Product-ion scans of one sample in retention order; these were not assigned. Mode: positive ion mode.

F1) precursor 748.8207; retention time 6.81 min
380.295, 7
398.285, 9
542.332, 5
602.320, 100
603.329, 34
604.351, 9
688.372, 30
689.331, 6

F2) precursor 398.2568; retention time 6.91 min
119.069, 17
126.075, 45
133.087, 11
141.990, 13
142.148, 12
143.053, 37
147.082, 56
157.041, 32
159.098, 49
160.022, 26
171.046, 20
175.128, 20
183.135, 51
197.254, 29
203.990, 35
209.089, 17
211.029, 14
212.084, 16
225.116, 13
253.126, 26
253.308, 13
254.178, 9
279.054, 22
327.257, 100
328.178, 30
339.334, 11
342.303, 10
355.209, 40
368.229, 44
369.246, 16
380.240, 11
382.272, 67
383.222, 43
383.432, 13
384.226, 18
396.275, 98

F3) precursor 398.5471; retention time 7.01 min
119.090, 6
126.133, 11
131.020, 5
133.041, 5
141.985, 5
142.181, 6
145.108, 12
147.084, 5
148.112, 9
155.078, 7
157.046, 9
159.037, 23
161.091, 14
171.140, 8
173.087, 6
175.077, 8
183.148, 7
197.037, 11
199.190, 7
213.164, 6
224.137, 6
225.069, 12
253.160, 8
255.137, 5
267.070, 5
271.164, 5
317.131, 4
327.275, 29
343.208, 5
380.117, 6
381.115, 6
382.027, 6
382.277, 13
383.254, 10
389.018, 5
396.299, 100

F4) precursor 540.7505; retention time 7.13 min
377.317, 4
380.329, 20
440.328, 100
441.352, 39
442.346, 8
455.297, 11
481.193, 4
482.151, 5
522.089, 6
523.167, 7

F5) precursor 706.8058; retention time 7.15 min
380.318, 11
398.338, 52
399.314, 11
560.327, 100
561.393, 33
562.410, 8
687.284, 5
704.368, 8

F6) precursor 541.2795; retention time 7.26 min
396.315, 5
440.312, 9
493.365, 40
494.380, 16
495.365, 100
496.303, 31
497.387, 5

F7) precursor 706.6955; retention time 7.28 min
380.321, 13
398.304, 54
399.313, 14
560.310, 100
561.406, 45
562.361, 10
661.337, 4
688.292, 10
689.326, 8
704.471, 7

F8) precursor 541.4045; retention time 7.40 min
304.966, 7
336.938, 5
340.991, 7
378.270, 9
380.271, 12
395.301, 6
396.307, 15
417.974, 5
426.321, 7
438.130, 7
440.348, 35
441.276, 13
442.254, 12
443.929, 5
463.176, 6
469.164, 7
481.194, 9
482.088, 5
483.189, 6
484.080, 7
494.092, 14
495.358, 100
496.294, 24
497.176, 11
498.970, 7
499.560, 8
509.118, 6
509.714, 5
513.127, 5
519.433, 10
522.241, 23
523.291, 19
524.147, 25
525.323, 13
531.203, 6
533.835, 11

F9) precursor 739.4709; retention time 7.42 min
271.139, 22
285.127, 11
309.037, 11
395.268, 12
411.303, 17
413.250, 19
429.285, 56
430.254, 14
437.118, 12
545.199, 9
557.245, 9
575.310, 20
579.231, 25
591.238, 40
593.224, 16
598.838, 10
610.053, 11
654.184, 11
663.243, 31
667.992, 10
674.333, 9
675.174, 9
676.966, 9
691.388, 11
692.141, 11
693.323, 11
696.343, 11
702.281, 10
704.518, 11
708.061, 9
715.991, 10
719.373, 23
720.265, 33
720.653, 10
721.307, 100
722.234, 40

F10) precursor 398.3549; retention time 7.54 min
143.059, 26
157.006, 29
158.866, 19
161.056, 19
175.103, 28
199.008, 28
211.041, 30
215.093, 18
227.154, 43
244.069, 32
253.238, 30
256.057, 20
269.100, 42
271.318, 22
285.061, 37
292.201, 22
303.150, 32
310.089, 72
311.079, 21
333.285, 37
337.265, 37
339.180, 29
351.099, 23
352.007, 42
359.865, 18
361.121, 50
366.242, 18
371.334, 19
374.311, 27
376.205, 23
378.327, 34
379.176, 100
380.165, 53
381.227, 50
386.980, 24
396.283, 74

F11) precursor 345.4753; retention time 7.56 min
174.106, 42
175.126, 6
231.184, 5
244.143, 46
245.129, 100
246.162, 11
259.064, 4
274.134, 44
275.094, 9
327.185, 8
328.212, 4
330.184, 11

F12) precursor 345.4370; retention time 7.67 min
118.896, 4
148.022, 9
155.073, 5
174.120, 44
189.209, 6
218.805, 6
226.142, 5
231.116, 5
241.107, 7
244.182, 56
245.173, 100
246.275, 6
250.178, 4
256.126, 6
264.991, 4
273.241, 5
274.124, 33
275.109, 9
280.218, 9
280.915, 5
281.120, 6
282.259, 7
284.214, 6
286.022, 6
289.084, 9
291.263, 6
298.288, 18
300.338, 6
301.063, 9
309.256, 9
316.943, 7
321.678, 5
326.227, 45
327.247, 36
328.212, 20
330.131, 5

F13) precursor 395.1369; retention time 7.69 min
169.135, 19
209.142, 16
222.039, 14
237.027, 15
239.034, 27
243.120, 56
249.084, 14
251.138, 14
253.055, 15
255.094, 16
261.070, 23
267.069, 14
268.173, 18
269.160, 24
277.129, 17
289.145, 27
291.141, 46
293.175, 23
305.107, 26
307.158, 26
309.180, 17
313.199, 17
317.101, 25
318.154, 14
319.168, 14
331.125, 32
332.182, 19
335.125, 54
336.173, 18
349.168, 84
350.182, 15
359.121, 28
375.236, 65
376.266, 21
377.207, 100
378.141, 19

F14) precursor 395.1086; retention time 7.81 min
184.036, 17
197.042, 24
211.132, 18
229.081, 26
237.117, 17
241.069, 24
243.070, 36
249.034, 20
253.072, 20
254.141, 39
255.132, 100
257.170, 24
263.147, 23
267.184, 16
268.117, 56
269.098, 30
281.159, 20
282.111, 21
283.080, 21
291.083, 44
292.090, 20
293.098, 26
295.126, 18
317.101, 20
331.042, 20
333.150, 37
334.034, 23
335.176, 50
336.090, 19
337.223, 22
349.189, 44
351.138, 35
375.196, 62
376.231, 42
377.208, 98
378.234, 31

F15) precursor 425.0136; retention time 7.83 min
215.086, 10
227.139, 13
243.079, 14
245.082, 15
263.131, 11
265.129, 20
267.117, 21
277.210, 13
281.098, 20
283.154, 35
285.164, 33
286.113, 9
293.211, 17
309.190, 12
311.185, 13
313.172, 16
323.118, 14
325.132, 22
327.148, 22
328.164, 10
335.221, 19
353.203, 14
365.259, 15
367.165, 9
377.206, 11
379.232, 13
387.310, 12
388.226, 9
389.253, 20
393.236, 20
395.313, 36
396.248, 13
405.265, 100
406.225, 38
407.240, 66
408.282, 23

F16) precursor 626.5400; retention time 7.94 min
582.307, 8
607.351, 22
608.335, 100
609.298, 45
610.318, 9

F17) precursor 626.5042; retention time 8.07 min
323.061, 4
450.210, 4
463.235, 11
464.201, 5
465.295, 5
474.423, 7
505.316, 19
506.330, 8
510.938, 4
521.226, 4
526.109, 6
565.979, 5
578.985, 5
582.082, 10
583.327, 11
584.689, 5
591.097, 7
592.303, 5
606.580, 5
607.306, 87
608.280, 100
609.236, 46
610.266, 30

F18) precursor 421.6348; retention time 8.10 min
161.075, 8
171.087, 9
199.113, 8
207.064, 16
213.099, 25
215.134, 61
251.125, 17
267.080, 17
279.152, 14
293.231, 10
305.087, 13
307.153, 15
317.109, 15
321.191, 9
324.123, 8
333.144, 8
334.154, 8
335.220, 7
337.167, 9
351.128, 19
352.216, 14
365.219, 12
373.990, 12
375.095, 10
377.194, 9
385.180, 12
387.247, 17
393.244, 12
394.205, 8
395.277, 11
402.134, 9
402.365, 9
403.182, 100
403.917, 12
404.200, 26
405.238, 37

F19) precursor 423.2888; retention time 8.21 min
173.072, 7
179.179, 8
223.030, 30
241.034, 12
277.230, 15
279.178, 9
281.151, 6
283.138, 19
295.088, 100
296.033, 15
303.265, 8
307.167, 8
309.211, 7
321.307, 8
323.130, 9
324.334, 9
333.112, 8
335.152, 10
337.066, 12
349.110, 6
351.097, 90
352.192, 8
360.234, 9
369.091, 87
375.195, 10
377.214, 8
382.101, 7
385.158, 6
393.199, 23
401.153, 79
402.133, 79
403.165, 44
404.150, 15
405.280, 51
406.123, 12
419.306, 6

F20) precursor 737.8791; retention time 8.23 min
254.772, 6
285.050, 5
297.227, 5
331.322, 5
393.275, 16
394.224, 5
400.232, 10
411.263, 34
412.261, 17
429.287, 100
430.274, 30
497.050, 6
539.318, 6
572.116, 7
586.678, 6
591.267, 52
592.302, 15
650.629, 6
672.978, 5
674.862, 5
681.198, 5
688.996, 5
689.439, 9
691.352, 5
692.279, 6
693.273, 7
699.867, 5
703.352, 13
708.290, 6
717.925, 7
718.290, 9
718.959, 6
719.282, 22
720.218, 12
721.014, 6
721.311, 8

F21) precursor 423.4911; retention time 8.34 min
180.991, 9
195.063, 9
215.235, 10
223.019, 12
224.956, 24
227.060, 9
243.093, 11
245.040, 10
247.147, 8
255.105, 9
261.180, 11
263.263, 10
293.185, 13
295.147, 33
307.027, 12
323.049, 9
324.382, 40
325.173, 18
331.270, 9
351.025, 15
351.180, 10
352.093, 9
365.188, 10
367.869, 11
369.104, 18
378.148, 11
388.221, 23
393.211, 16
393.776, 16
394.103, 15
395.238, 9
404.212, 16
404.796, 8
405.194, 100
406.316, 19
407.254, 20

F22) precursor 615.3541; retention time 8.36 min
423.274, 18
424.301, 10
435.257, 4
453.281, 100
454.224, 21
598.258, 5

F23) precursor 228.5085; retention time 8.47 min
127.083, 17
128.053, 47
131.147, 15
135.145, 10
155.080, 59
166.928, 56
176.923, 5
185.020, 8
186.985, 15
199.020, 12
208.178, 95
209.109, 100

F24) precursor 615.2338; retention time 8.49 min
253.960, 13
263.303, 13
295.174, 12
416.116, 12
452.301, 20
453.296, 100
454.243, 37
471.991, 11
491.462, 13
496.585, 18
514.113, 12
516.767, 11
536.073, 11
539.027, 14
541.252, 12
547.645, 13
557.708, 11
568.118, 11
569.108, 18
570.158, 10
572.100, 15
574.204, 13
576.899, 10
577.836, 11
579.192, 14
580.091, 11
584.458, 19
588.905, 11
592.584, 14
595.961, 12
596.290, 61
596.747, 11
597.196, 32
597.444, 26
598.093, 26
599.364, 12

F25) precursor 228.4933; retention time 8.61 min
145.022, 17
157.178, 21
166.991, 24
182.976, 54
209.108, 100

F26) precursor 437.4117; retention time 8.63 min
303.083, 100
304.089, 13
377.105, 5
401.190, 8
416.156, 7
417.205, 13
418.182, 8
419.222, 17

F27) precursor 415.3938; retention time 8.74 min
119.097, 100
120.028, 5
127.044, 7
133.064, 18
247.053, 8
259.091, 12
277.047, 11
279.027, 7
294.739, 4
295.002, 21
396.252, 4
397.166, 14

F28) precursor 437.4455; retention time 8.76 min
157.022, 5
158.962, 5
161.073, 21
242.938, 7
244.951, 7
246.991, 9
271.147, 6
276.022, 8
294.115, 6
301.022, 6
303.059, 100
304.053, 25
311.960, 7
320.116, 11
325.285, 6
349.191, 6
353.158, 6
367.098, 9
368.209, 6
372.022, 7
377.203, 17
381.084, 10
391.991, 7
393.084, 7
393.387, 8
407.089, 22
412.855, 5
417.273, 9
417.990, 9
418.238, 16
419.113, 25
419.327, 13
420.226, 6
421.230, 21
429.680, 6
435.803, 6

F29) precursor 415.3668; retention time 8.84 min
117.126, 4
119.095, 100
120.034, 13
133.098, 16
247.061, 7
270.038, 6
271.077, 7
277.058, 14
279.074, 7
295.085, 28
310.087, 4
324.383, 5
328.190, 4
355.245, 6
370.317, 4
381.301, 6
388.008, 4
395.307, 8
396.416, 7
397.147, 20
398.271, 9

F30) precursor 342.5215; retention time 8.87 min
184.194, 47
185.089, 7
186.220, 100
187.209, 13
202.188, 29
203.193, 5
223.039, 4
240.197, 8
295.068, 5
324.312, 6
324.975, 6

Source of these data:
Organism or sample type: Fungi
Acquired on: amaZon X
Preparation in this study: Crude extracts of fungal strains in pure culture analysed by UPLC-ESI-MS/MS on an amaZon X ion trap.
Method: UPLC-ESI-MS/MS, amaZon X
Material: crude extract of pure fungal culture
Setting: root endosphere isolate
Study: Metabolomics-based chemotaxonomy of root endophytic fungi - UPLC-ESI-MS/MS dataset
